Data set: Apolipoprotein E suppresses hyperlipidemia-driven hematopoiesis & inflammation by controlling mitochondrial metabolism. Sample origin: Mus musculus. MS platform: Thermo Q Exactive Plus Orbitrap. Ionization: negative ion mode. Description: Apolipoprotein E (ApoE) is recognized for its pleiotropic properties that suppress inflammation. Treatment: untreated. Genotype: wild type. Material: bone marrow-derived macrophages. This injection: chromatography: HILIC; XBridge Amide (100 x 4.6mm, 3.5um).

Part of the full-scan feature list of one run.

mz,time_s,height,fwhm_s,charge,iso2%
285.1712,227,7.1e5,23,-,-
297.2077,227,6.8e5,25,1,-
193.0909,227,6.4e5,7,-,-
236.0788,227,6.3e5,7,-,-
136.8919,227,5.6e5,8,-,-
73.0297,227,5.5e5,255,-,-
355.1766,227,3.6e5,18,-,-
325.1325,227,1.8e5,11,-,-
263.1422,227,1.7e5,7,-,-
339.2183,227,1.7e5,21,-,-
282.1798,227,1.2e5,11,-,-
450.3600,229,1.2e6,7,-,-
313.2390,229,1.0e6,10,-,-
342.1752,229,9.7e5,7,1,-
449.1519,229,8.8e5,10,-,-
169.1237,229,8.1e5,10,-,-
239.1657,229,8.1e5,20,1,-
311.1271,229,7.2e5,8,-,-
267.0910,229,7.1e5,38,-,-
291.1245,229,6.6e5,10,-,-
249.1175,229,5.2e5,10,-,-
277.0076,229,5.1e5,8,-,-
315.2184,229,4.9e5,28,-,-
325.2022,229,3.8e5,15,-,-
137.0359,229,3.8e5,10,-,-
101.0608,229,3.6e5,28,-,-
183.1030,229,3.4e5,18,-,-
99.0816,229,3.4e5,10,-,-
263.1504,229,2.4e5,10,-,-
265.1812,229,2.4e5,8,-,-
183.0667,229,1.9e5,10,-,-
267.0721,229,1.7e5,66,-,-
174.0234,231,1.2e6,8,-,-
155.0717,231,1.1e6,18,-,-
257.1036,231,7.8e5,18,-,-
351.1857,231,6.5e5,8,-,-
315.2548,231,5.8e5,12,-,-
171.0667,231,5.3e5,17,-,-
129.0197,231,4.8e5,12,-,-
248.9858,231,4.5e5,7,-,-
